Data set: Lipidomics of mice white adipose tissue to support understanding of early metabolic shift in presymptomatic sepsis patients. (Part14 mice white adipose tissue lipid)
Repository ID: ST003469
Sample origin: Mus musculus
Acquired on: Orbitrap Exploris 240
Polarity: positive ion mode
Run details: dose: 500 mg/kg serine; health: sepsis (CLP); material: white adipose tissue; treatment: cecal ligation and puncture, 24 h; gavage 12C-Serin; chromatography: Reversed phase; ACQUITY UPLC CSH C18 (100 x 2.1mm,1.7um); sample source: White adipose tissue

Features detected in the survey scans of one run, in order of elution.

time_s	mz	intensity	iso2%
503	941.231	2.7e5	-
504	770.510	6.0e5	-
504	910.219	1.7e6	85
504	966.285	4.4e5	-
504	968.262	4.3e5	-
505	967.286	4.3e5	-
505	940.230	2.7e5	-
505	942.228	2.2e5	-
506	915.210	2.3e5	-
506	969.260	3.6e5	46
510	836.198	3.2e5	-
510	662.572	2.2e5	-
511	611.465	2.8e6	10
511	638.270	2.3e6	36
511	656.525	8.6e5	10
511	648.557	7.6e5	11
511	589.483	4.2e5	-
512	627.439	2.2e6	12
512	634.541	1.1e6	-
512	661.480	4.0e5	-
512	677.455	2.7e5	28
512	703.213	2.3e5	-
513	764.521	3.2e5	-
514	834.601	8.9e5	-
514	702.212	2.8e5	-
514	796.585	8.2e5	23
514	718.574	3.8e5	15
515	772.585	6.6e5	-
516	775.547	4.5e5	-
516	1046.204	2.3e5	38
518	774.543	9.0e5	-
518	596.169	4.6e5	38
524	982.185	8.1e5	81
525	954.154	2.2e6	82
525	1010.216	8.6e5	92
526	996.201	4.3e5	87
526	910.218	5.3e5	78
526	742.575	4.9e5	-
526	876.183	3.1e5	48
526	854.229	2.9e5	-
527	700.235	2.7e6	45
527	768.590	1.6e6	14
528	1074.288	3.4e5	98
528	875.182	3.2e5	-
528	881.263	2.1e5	-
528	750.544	9.0e5	-
528	852.232	4.8e5	-
530	728.266	3.3e5	43
530	880.261	3.1e5	-
530	882.261	2.4e5	-
534	711.566	4.5e5	11
535	760.200	3.7e5	50
537	766.538	7.0e5	20
540	794.606	8.7e5	14
540	662.563	7.5e5	-
540	674.514	6.8e5	11
541	615.499	1.4e6	11
541	699.451	2.9e5	-
541	597.488	2.4e5	-
542	1160.232	1.8e6	109
542	1132.201	7.2e5	-
542	1146.216	3.8e5	95
542	1136.197	3.7e5	-
542	673.553	2.4e5	-
542	688.588	1.2e6	13
542	1251.972	6.5e5	52
542	798.600	5.7e5	-
542	659.538	3.0e5	-
542	646.541	3.0e5	-
543	658.540	2.4e5	-
544	656.525	7.1e5	-
544	1110.171	2.9e5	-
544	661.482	3.7e5	-
544	677.455	2.5e5	-
544	799.604	2.3e5	-
545	810.601	1.5e6	14
545	746.509	7.5e5	-
545	762.476	2.9e5	-
546	985.311	4.4e5	-
547	982.312	9.4e5	78
547	968.296	3.7e5	-
547	1074.227	2.9e5	41
547	801.162	2.5e5	74
547	928.249	1.6e6	-
547	891.212	1.4e6	-
547	954.281	8.7e5	79
548	892.213	1.3e6	-
548	893.211	1.2e6	29
548	714.250	8.3e5	51
548	931.197	2.2e5	-
549	1072.234	3.4e5	-
549	986.310	2.4e5	-
549	947.179	2.1e5	79
549	910.222	5.1e5	53
549	856.583	3.6e5	-
549	969.299	3.6e5	46
549	909.227	3.3e5	-
550	1044.204	1.8e6	93
550	744.590	9.7e5	12
550	932.201	2.2e5	-
551	1101.266	5.0e5	-
551	1073.235	3.3e5	-
553	1100.266	5.9e5	-
553	1102.265	5.6e5	39
553	1049.202	3.0e5	-
553	754.539	2.6e5	-
554	750.543	2.0e6	-
557	756.551	6.1e5	-
558	737.579	5.0e5	-
559	490.426	1.3e6	6
559	594.244	9.5e5	31
559	532.473	4.4e5	-
559	546.488	1.3e6	8
559	473.399	6.5e5	-
560	792.591	2.2e6	-
560	518.457	7.2e5	-
560	660.557	3.5e5	-
560	950.248	2.2e5	82
563	770.605	2.1e5	-
565	1194.818	1.5e6	37
565	1222.849	3.0e5	36
565	1215.747	9.4e5	41
565	1250.881	2.3e5	39
565	654.211	2.2e5	-
565	1199.772	2.1e5	32
567	760.238	3.6e5	-
568	762.237	2.2e5	-
569	761.239	2.7e5	-
570	890.281	2.8e5	-
571	834.219	1.3e6	-
571	835.221	1.2e6	42
571	1074.288	2.1e5	-
572	700.528	1.3e6	-
572	1104.171	1.3e6	-
572	1160.233	5.3e5	104
572	985.240	2.7e5	-
573	1105.171	1.5e6	81
574	687.497	8.3e5	-
574	758.625	3.9e5	-
574	1075.289	3.5e5	49
574	912.525	2.7e5	-
574	758.222	2.5e5	-
574	986.236	2.2e5	-
574	1164.232	2.2e5	-
575	874.342	1.9e6	71
575	682.541	1.5e6	-
575	864.266	7.1e5	72
575	299.062	6.7e5	-
575	703.469	6.4e5	-
575	844.537	4.7e5	-
575	839.211	4.7e5	74
575	984.239	3.5e5	-
575	724.587	2.7e5	-
575	1132.200	2.6e5	-
575	503.107	2.2e5	-
575	704.212	2.2e5	-
575	860.329	1.2e6	57
575	741.195	9.2e5	-
575	742.196	7.4e5	-
575	801.161	7.3e5	-
575	845.291	5.0e5	-
575	710.572	4.5e5	-
575	355.070	3.7e5	-
575	629.196	3.2e5	-
575	804.160	2.7e5	-
575	909.230	2.7e5	-
575	761.678	2.7e5	-
575	850.555	2.2e5	-
576	782.567	2.4e6	16
576	955.283	1.4e6	-
576	892.214	9.5e5	-
576	819.178	6.9e5	44
576	743.195	6.2e5	-
576	859.306	6.1e5	-
576	958.278	4.3e5	-
576	820.199	4.3e5	-
576	947.179	3.8e5	-
576	359.028	3.8e5	-
576	932.205	3.7e5	-
576	832.294	3.6e5	-
576	615.181	2.9e5	-
576	991.076	2.7e5	-
576	399.770	2.4e5	-
576	950.182	2.2e5	-
576	834.294	2.1e5	-
577	203.086	6.4e5	-
577	968.295	6.2e5	65
577	863.323	3.0e5	-
577	731.541	2.5e5	-
577	202.078	2.8e6	-
577	757.622	9.2e5	-
577	933.202	4.4e5	-
577	798.542	3.8e5	-
577	931.202	2.8e5	-
577	919.558	2.6e5	-
578	956.281	1.0e6	-
578	891.211	8.9e5	-
578	760.495	6.3e5	-
578	803.162	4.5e5	-
578	1047.201	4.3e5	-
578	948.178	3.0e5	-
578	833.295	2.4e5	-
578	982.312	1.5e6	92
578	954.282	1.4e6	-
578	620.526	2.9e5	-
578	917.115	2.8e5	-
578	744.194	2.1e5	-
579	899.183	9.9e5	-
579	1045.204	7.7e5	-
579	730.538	4.2e5	-
579	798.599	2.5e5	-
579	911.221	2.5e5	-
580	949.178	3.0e5	-
581	936.305	3.6e5	65
581	1028.173	2.7e5	-
581	663.496	2.1e5	-
582	1001.269	9.1e5	52
582	1044.203	7.6e5	-
582	1030.171	3.4e5	-
582	1100.267	3.1e5	-
582	1029.172	2.9e5	-
582	690.263	2.9e5	-
582	1056.331	2.8e5	72
582	1000.268	8.9e5	-
582	658.541	4.2e5	-
582	759.572	2.4e5	-
586	632.525	5.4e5	-
586	311.258	2.9e5	-
586	624.557	3.2e5	-
587	582.509	2.5e6	-
587	587.465	1.8e6	-
587	603.439	1.4e6	-
587	576.475	3.8e5	-
587	768.554	2.5e5	-
588	611.609	2.0e6	9
588	1135.198	2.9e5	-
588	633.528	2.4e5	-
588	560.501	1.9e6	8
588	610.540	5.9e5	-
588	1132.201	4.0e5	88
588	726.542	3.6e5	-
588	1148.215	2.1e5	-
589	588.468	7.6e5	-
589	1160.232	7.2e5	105
589	604.442	4.9e5	-
589	637.480	3.0e5	-
589	1146.215	2.1e5	-
590	1004.256	2.4e5	-
590	1104.170	1.6e6	106
590	1147.218	2.9e5	-
592	832.582	1.2e6	-
593	808.584	9.0e5	-
593	890.282	2.1e6	-
593	833.586	6.6e5	-
593	840.216	4.8e5	-
593	894.553	3.6e5	-
593	482.493	2.6e5	-
593	283.175	2.3e5	-
594	909.201	3.5e5	-
594	908.201	3.3e5	-
594	814.535	2.4e5	-
595	901.136	7.2e5	35
595	878.160	7.1e5	56
595	809.586	5.8e5	-
595	848.557	2.2e5	-
595	950.249	2.8e6	68
595	891.283	1.9e6	48
595	877.160	7.1e5	-
596	915.116	1.7e6	88
596	920.202	5.5e5	-
597	899.140	7.9e5	-
597	921.204	5.6e5	-
597	919.114	5.1e5	-
597	862.252	4.8e5	75
597	910.202	2.6e5	-
597	703.215	3.1e5	-
598	853.251	3.1e5	-
598	1086.244	2.2e5	108
599	1045.204	1.6e6	-
599	836.617	1.3e6	13
599	817.214	3.5e5	-
599	658.540	2.1e5	-
600	1047.202	9.3e5	28
600	610.541	6.5e5	-
600	815.214	5.5e5	-
600	852.249	4.8e5	-
600	1072.233	4.8e5	89
601	1100.266	6.1e5	92
601	587.465	2.0e6	9
601	603.439	1.2e6	12
601	816.214	4.8e5	-
602	624.557	3.5e5	-
602	611.544	2.5e5	-
602	547.472	2.4e5	-
607	379.014	5.2e5	-
609	1004.247	6.3e5	-
609	760.238	5.8e5	54
610	750.543	8.6e5	-
610	1058.312	5.2e5	89
610	1032.277	3.3e5	36
611	1002.247	7.7e5	-
611	1061.309	3.2e5	30
613	1044.293	4.8e5	46
613	969.208	3.1e5	-
613	1025.261	2.7e5	-
614	1005.166	1.0e6	-
614	733.621	2.1e5	-
615	1026.283	1.5e6	91
615	564.535	6.2e5	-
615	768.555	2.3e5	-
615	1040.300	1.4e6	-
615	991.187	4.9e5	-
615	1011.250	3.9e5	-
615	1000.256	2.5e5	-
615	834.600	2.1e5	-
616	1006.167	1.0e6	53
616	990.190	4.3e5	-
616	819.608	3.5e5	-
616	586.521	3.3e5	-
616	942.560	2.7e5	29
616	844.653	2.7e5	-
616	1010.252	2.1e5	-
616	787.481	2.1e5	-
616	824.557	1.1e6	-
616	870.552	8.6e5	18
616	968.214	3.5e5	-
616	989.183	3.1e5	-
616	805.574	2.4e5	-
617	412.778	4.5e5	-
617	990.236	4.0e5	-
617	546.525	3.4e5	-
617	992.187	2.8e5	-
617	906.548	2.4e5	-
617	877.574	2.4e5	-
617	809.084	2.2e5	-
618	1042.298	1.4e6	-
618	1041.300	1.3e6	-
618	787.699	5.6e5	-
618	945.576	4.4e5	-
618	967.210	3.2e5	-
618	724.533	2.6e5	-
618	726.541	2.5e5	-
618	818.607	7.0e5	-
619	679.471	1.3e6	-
619	786.675	8.2e5	-
619	786.477	4.0e5	-
619	876.571	3.6e5	-
619	938.540	3.6e5	-
619	1399.075	2.7e5	-
619	371.241	2.5e5	-
619	1010.164	2.1e5	-
620	663.496	2.1e6	12
620	700.588	4.1e5	-
620	554.176	2.9e5	-
620	859.690	2.5e5	-
620	572.437	2.1e5	-
621	718.538	2.8e6	12
621	652.532	3.6e5	-
622	686.572	9.6e5	-
622	728.230	8.5e5	-
622	622.540	4.5e5	-
622	236.168	2.3e5	-
622	1072.234	1.2e6	97
622	634.540	9.8e5	-
622	1087.250	4.8e5	60
622	730.228	4.5e5	-
622	1253.988	2.8e5	-
623	591.498	2.7e6	8
623	1100.267	2.6e6	93
623	573.487	2.4e6	14
623	337.274	1.3e6	-
623	664.587	1.2e6	10
623	311.258	1.0e6	-
623	675.451	8.2e5	-
623	526.431	2.7e5	-
623	740.519	2.4e5	-
623	432.280	2.3e5	-
623	1219.945	2.3e5	-
624	729.230	5.3e5	-
624	649.552	2.2e5	-
624	680.563	2.6e5	-
625	1086.250	4.4e5	-
626	743.438	3.1e5	-
628	802.284	1.5e6	55
628	954.281	5.3e5	-
628	956.282	4.3e5	-
628	760.237	3.4e5	-
628	297.083	2.7e5	-
628	816.300	2.5e5	-
628	806.282	2.3e5	-
628	1109.167	2.2e5	-
629	1161.233	8.5e5	85
630	860.236	7.9e5	-
630	927.254	7.2e5	57
630	849.236	4.6e5	-
630	805.284	4.6e5	-
630	1104.171	1.1e6	93
630	1160.232	7.2e5	-
630	893.284	3.3e5	-
631	855.150	2.4e6	-
